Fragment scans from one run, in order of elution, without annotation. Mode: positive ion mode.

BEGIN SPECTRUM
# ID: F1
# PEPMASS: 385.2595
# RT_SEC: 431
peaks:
383.2748|2.15
382.2772|3.12
343.9340|3.23
288.1908|3.45
275.0985|2.26
274.1251|29.74
273.1209|100.00
231.1005|3.02
220.9909|2.48
214.1281|3.12
178.9989|3.67
170.0156|3.67
161.9969|3.23
160.9948|78.86
127.0237|2.80
126.0368|4.20
118.9789|3.88
104.0019|3.23
102.0127|31.69
84.9886|2.59
END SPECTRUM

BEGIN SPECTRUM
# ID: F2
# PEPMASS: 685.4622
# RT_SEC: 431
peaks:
664.4919|100.00
608.4154|52.95
592.0649|55.88
580.3058|82.34
553.3477|76.49
551.3492|70.59
496.2603|97.05
464.1618|58.83
440.1918|50.00
431.2728|55.88
383.1305|79.39
361.9180|88.24
349.2739|73.54
349.1786|58.83
END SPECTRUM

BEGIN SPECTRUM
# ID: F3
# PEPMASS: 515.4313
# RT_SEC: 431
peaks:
515.4295|13.57
513.4155|100.00
512.5304|3.85
475.3127|4.53
473.1031|4.30
457.2938|4.98
426.5207|4.98
172.1164|10.63
161.0208|4.53
143.0243|5.20
133.0291|6.56
128.1493|4.75
81.0746|5.20
END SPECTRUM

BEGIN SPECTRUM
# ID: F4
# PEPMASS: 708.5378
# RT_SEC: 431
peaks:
705.5052|5.70
665.4302|8.83
664.4720|11.40
663.4579|13.67
609.3453|6.56
608.3926|22.51
607.3907|56.69
604.4277|5.41
552.3299|26.22
551.3301|50.44
537.3999|10.54
507.1913|5.70
497.2638|6.27
496.2736|12.25
495.2650|100.00
440.2005|21.66
439.2058|20.23
383.1423|9.40
368.3488|8.83
357.0718|5.41
328.0916|8.26
327.0738|8.26
315.2203|7.69
311.3732|7.12
302.2075|7.41
252.0586|6.84
END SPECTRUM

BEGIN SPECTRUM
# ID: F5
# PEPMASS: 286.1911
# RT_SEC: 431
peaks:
284.1420|16.67
268.2071|14.52
216.1006|11.29
212.0792|21.51
202.1044|18.29
201.0762|26.35
200.0661|15.06
194.1002|15.60
189.0771|17.74
188.0671|26.35
187.0626|12.37
186.0561|100.00
184.0937|12.91
176.0704|16.13
175.0618|88.72
173.0794|21.51
170.0571|11.83
159.0670|33.34
158.0662|28.49
146.0587|13.44
END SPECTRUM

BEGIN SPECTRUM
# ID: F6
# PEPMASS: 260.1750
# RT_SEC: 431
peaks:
258.1524|27.02
210.1362|18.02
203.0910|20.71
188.0717|27.93
176.0694|21.62
175.0621|100.00
159.0694|23.43
148.0684|27.93
147.0721|54.97
129.0600|32.43
104.0492|30.62
END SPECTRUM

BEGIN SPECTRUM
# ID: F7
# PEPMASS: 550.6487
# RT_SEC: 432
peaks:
548.6137|9.67
548.3295|13.83
447.2821|10.14
364.1891|10.60
299.3445|8.75
298.3450|100.00
185.8861|11.05
171.0644|12.90
END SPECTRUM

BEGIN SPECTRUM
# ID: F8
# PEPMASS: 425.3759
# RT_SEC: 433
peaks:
423.3232|100.00
422.4117|28.57
407.2878|28.57
398.2186|25.97
357.1573|25.97
289.2856|36.37
END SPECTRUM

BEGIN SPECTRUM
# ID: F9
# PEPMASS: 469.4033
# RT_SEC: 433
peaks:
467.3961|33.74
450.0321|32.54
434.4702|28.92
368.3500|25.31
330.0237|27.72
328.3121|34.95
287.0459|22.90
277.2073|31.33
172.1195|100.00
123.9848|25.31
116.0580|30.13
END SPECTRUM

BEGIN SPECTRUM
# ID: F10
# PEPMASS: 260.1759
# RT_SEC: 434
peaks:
258.1472|32.16
230.0946|9.55
217.1050|9.55
201.0801|17.09
188.0743|12.06
187.0617|30.65
186.1178|16.58
186.0518|10.05
176.0696|54.28
175.0674|100.00
173.0715|19.09
147.0689|66.32
END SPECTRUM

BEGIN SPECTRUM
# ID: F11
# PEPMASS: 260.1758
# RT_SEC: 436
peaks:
258.1514|23.31
236.2166|17.79
176.0613|34.97
175.0656|100.00
172.0837|17.17
159.0731|32.51
147.0682|64.42
146.0671|21.47
133.0591|22.08
END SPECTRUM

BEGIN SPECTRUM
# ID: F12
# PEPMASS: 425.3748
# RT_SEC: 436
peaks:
423.3290|100.00
407.2893|20.37
405.3994|2.80
391.2375|4.39
385.2256|2.93
366.3225|4.53
365.2741|2.80
342.8488|4.39
336.1896|5.73
303.3179|2.93
202.1120|3.33
184.8975|4.93
END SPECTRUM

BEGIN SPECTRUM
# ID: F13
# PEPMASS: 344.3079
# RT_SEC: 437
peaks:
341.3867|7.06
340.3981|8.55
337.9095|7.80
330.2737|12.64
329.2728|66.54
329.0287|8.18
328.2662|100.00
315.2554|9.29
286.2043|12.26
277.2392|9.66
259.1930|9.29
258.1814|12.64
255.1045|11.53
244.1730|13.38
242.9945|13.38
232.1781|8.18
231.1788|7.44
230.1527|27.87
202.1209|8.55
174.0906|11.53
END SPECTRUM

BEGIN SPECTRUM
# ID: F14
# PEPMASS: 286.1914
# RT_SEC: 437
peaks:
284.3311|6.31
273.2104|8.52
226.1764|8.52
202.0907|10.72
201.0800|9.78
200.0782|5.99
188.0744|6.62
186.0552|100.00
175.0689|24.30
174.0479|9.78
172.0836|6.94
162.0502|6.62
160.0845|6.31
158.0667|8.20
147.0701|11.35
146.0670|14.83
144.0786|10.72
END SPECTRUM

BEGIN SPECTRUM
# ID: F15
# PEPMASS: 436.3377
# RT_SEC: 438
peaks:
420.2924|70.59
380.2570|76.47
362.2347|64.71
270.2265|82.35
175.1490|88.24
135.0812|73.50
129.9890|100.00
95.0845|55.86
END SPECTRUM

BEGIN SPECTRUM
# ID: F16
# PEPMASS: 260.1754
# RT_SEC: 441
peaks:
258.1528|44.91
188.0718|45.91
175.0635|100.00
174.2253|16.33
174.0538|21.43
162.0581|56.11
158.0585|21.43
148.0687|37.75
147.0674|31.64
146.0591|35.70
END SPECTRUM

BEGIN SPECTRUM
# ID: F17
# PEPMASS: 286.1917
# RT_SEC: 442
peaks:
284.3414|11.03
284.2339|12.16
223.1095|13.68
202.0844|21.29
196.0681|9.50
189.0851|9.89
186.0587|100.00
184.0833|7.60
175.0669|50.59
174.0622|17.87
159.0698|19.40
144.1396|9.12
END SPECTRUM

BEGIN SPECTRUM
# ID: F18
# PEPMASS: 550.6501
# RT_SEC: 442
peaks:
547.4211|95.99
535.5704|76.00
298.3586|88.04
221.2094|100.00
END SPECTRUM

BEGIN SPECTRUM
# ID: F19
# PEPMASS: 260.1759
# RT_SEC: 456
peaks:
258.1500|19.33
188.0614|27.72
186.0501|17.65
176.0679|58.82
175.0663|100.00
160.0749|26.05
104.0551|27.72
END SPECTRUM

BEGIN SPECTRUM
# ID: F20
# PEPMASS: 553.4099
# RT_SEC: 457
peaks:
551.6344|15.05
551.3908|5.02
550.6262|60.79
482.2527|9.85
315.1894|11.15
314.1921|5.95
313.1778|100.00
298.3441|18.40
264.1913|5.02
263.2016|12.45
245.1131|4.83
201.1596|4.09
98.1091|4.83
END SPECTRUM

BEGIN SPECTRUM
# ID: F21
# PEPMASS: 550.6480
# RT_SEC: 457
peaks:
548.4761|5.02
547.4018|6.39
508.4522|5.02
379.1656|4.57
314.1801|12.10
313.1822|100.00
300.3691|5.94
298.3436|15.53
286.1799|5.94
263.1988|14.16
239.2607|5.25
END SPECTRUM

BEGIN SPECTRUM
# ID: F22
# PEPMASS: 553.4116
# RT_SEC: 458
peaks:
551.6274|17.70
550.6253|17.58
315.1797|7.78
314.1797|16.59
313.1807|100.00
313.0543|2.22
312.1680|3.02
309.1596|2.10
299.3364|2.78
298.3499|3.08
269.1772|3.15
264.2052|2.96
263.1951|6.79
END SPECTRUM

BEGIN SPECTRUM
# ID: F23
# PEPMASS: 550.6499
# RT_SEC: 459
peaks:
548.1479|5.12
525.3928|4.88
315.1054|4.88
314.1862|10.73
313.1779|100.00
312.3438|3.17
312.1592|5.36
300.3251|6.83
298.3502|19.75
285.2104|6.10
271.1925|7.81
268.1743|6.10
263.1981|9.03
108.0787|5.61
END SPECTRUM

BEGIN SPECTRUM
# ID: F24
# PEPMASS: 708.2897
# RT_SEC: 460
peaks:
687.2617|3.84
686.2447|5.15
685.2397|6.12
671.2187|7.56
670.2483|10.43
669.2327|44.85
668.2431|26.61
667.2349|100.00
653.1978|6.48
651.2119|7.67
635.1644|4.56
627.2005|4.68
619.1017|5.64
614.1793|5.51
596.2413|5.76
595.1518|4.56
461.0695|4.32
434.1126|6.48
433.1148|8.51
415.1079|6.35
383.0871|9.59
333.0602|8.03
317.0333|10.19
315.0550|4.08
299.0128|8.75
267.0795|4.08
261.1750|3.72
215.1355|4.08
END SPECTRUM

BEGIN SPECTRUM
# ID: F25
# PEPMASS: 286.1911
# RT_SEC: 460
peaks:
284.2878|31.23
244.1263|8.60
201.0694|12.22
200.2026|15.38
198.0978|8.60
189.0881|11.31
188.0686|8.14
187.0663|18.10
186.0548|100.00
176.0706|7.69
175.0590|37.55
174.0526|36.21
162.0488|12.22
147.0688|10.86
130.1187|12.67
END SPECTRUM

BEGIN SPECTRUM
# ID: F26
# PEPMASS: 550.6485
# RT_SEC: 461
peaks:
547.2979|43.86
509.4017|38.62
508.0359|52.65
480.4072|33.35
371.3133|33.35
313.1876|100.00
298.3471|87.72
296.3289|59.66
END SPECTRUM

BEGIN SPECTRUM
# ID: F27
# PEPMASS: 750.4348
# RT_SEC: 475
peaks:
747.5807|7.12
734.3772|6.27
713.4043|5.41
712.4032|20.80
711.3821|35.03
710.3884|56.98
709.3875|100.00
695.3884|5.70
694.3605|7.98
693.4904|5.70
693.3515|17.09
692.9198|7.98
632.4387|6.84
631.4292|5.41
622.2055|5.41
571.2401|5.70
542.1719|7.12
460.3825|6.27
409.7628|6.27
389.2276|5.70
253.0834|7.12
251.0898|6.84
END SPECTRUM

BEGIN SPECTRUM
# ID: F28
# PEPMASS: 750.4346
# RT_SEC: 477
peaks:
740.1927|4.28
722.4904|8.56
712.4181|7.21
711.3831|47.97
711.0046|2.93
710.3980|27.47
709.3877|100.00
695.3652|6.76
694.3583|7.21
693.3633|10.36
670.2563|4.28
655.3239|4.50
617.5152|4.28
458.2653|7.21
330.1291|8.33
328.8795|8.11
213.1420|9.01
141.9297|6.76
END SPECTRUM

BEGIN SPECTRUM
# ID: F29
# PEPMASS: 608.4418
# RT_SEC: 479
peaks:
566.2699|66.65
284.1495|44.45
278.9623|53.33
197.9837|100.00
161.0301|51.11
END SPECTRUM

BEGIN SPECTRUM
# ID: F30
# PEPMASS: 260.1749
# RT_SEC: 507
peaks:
258.1565|42.24
189.0804|35.21
188.0715|42.24
186.0861|36.62
176.0691|76.05
175.0639|100.00
162.0534|32.40
160.0760|42.24
159.0738|35.21
147.0697|35.21
END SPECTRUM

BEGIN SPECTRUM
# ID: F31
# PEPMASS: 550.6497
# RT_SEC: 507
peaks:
537.4150|79.19
511.3630|50.00
509.3725|54.16
507.3685|43.75
471.9533|39.60
375.2068|47.91
369.8063|41.66
299.3557|39.60
298.3485|100.00
250.8661|43.75
234.1825|68.74
199.1320|68.74
END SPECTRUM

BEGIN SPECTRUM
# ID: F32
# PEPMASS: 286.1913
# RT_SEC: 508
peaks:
271.1378|8.81
226.2138|17.61
214.0890|11.45
202.0859|11.89
198.0923|14.97
188.0709|31.27
187.0577|9.25
186.0571|100.00
184.0742|9.69
176.0683|25.97
175.0635|94.25
174.0534|12.78
172.0794|14.10
162.0560|11.89
159.0694|30.40
147.0645|11.45
133.0511|9.25
130.0684|10.57
END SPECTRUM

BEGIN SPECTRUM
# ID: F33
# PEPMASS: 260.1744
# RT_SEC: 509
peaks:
243.1624|8.39
233.1202|7.69
200.0995|8.04
188.0736|41.24
186.0565|7.34
176.0693|24.81
175.0644|100.00
174.0577|9.43
159.0694|6.64
147.0695|9.09
146.0587|33.92
144.0398|11.53
101.0608|10.14
END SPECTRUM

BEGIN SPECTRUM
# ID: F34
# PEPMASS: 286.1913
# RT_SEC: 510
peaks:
284.3288|8.44
268.1641|10.97
202.0857|20.68
200.0765|8.01
199.1006|10.97
198.0940|10.55
193.0706|12.24
189.0726|32.91
188.0663|33.76
187.0807|16.03
186.0555|100.00
185.0779|20.25
176.0712|19.84
175.0604|53.56
172.0738|8.86
160.0429|10.55
159.0742|14.34
156.0525|8.44
147.0612|15.19
146.0912|13.93
132.0453|11.82
124.9082|11.40
END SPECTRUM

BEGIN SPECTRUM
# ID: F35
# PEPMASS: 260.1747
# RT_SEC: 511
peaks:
258.1453|14.64
188.0691|26.83
186.0563|49.38
175.0602|100.00
172.0738|19.51
159.0687|11.58
147.0612|12.19
128.0550|20.12
115.0525|18.29
93.0562|20.12
END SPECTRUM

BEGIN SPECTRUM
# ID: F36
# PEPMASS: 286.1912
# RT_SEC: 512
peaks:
284.2957|4.96
202.0655|5.95
201.0881|14.64
200.0729|6.95
199.1316|8.19
198.0896|6.20
189.1413|5.95
188.0744|11.41
187.0346|6.95
186.0574|100.00
184.0826|11.16
183.0636|8.69
176.0643|5.21
175.0658|61.04
174.0447|8.19
172.0743|4.96
167.0695|7.20
162.0574|12.41
159.9869|4.71
159.0692|15.38
158.0579|6.45
146.0612|13.65
133.0583|7.45
END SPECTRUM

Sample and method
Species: Pseudomonas aeruginosa
MS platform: microTOF LC
Study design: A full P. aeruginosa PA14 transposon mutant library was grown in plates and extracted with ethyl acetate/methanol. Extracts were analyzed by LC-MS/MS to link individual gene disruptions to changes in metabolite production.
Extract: ethyl acetate/methanol
Genotype: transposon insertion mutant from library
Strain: PA14
Title: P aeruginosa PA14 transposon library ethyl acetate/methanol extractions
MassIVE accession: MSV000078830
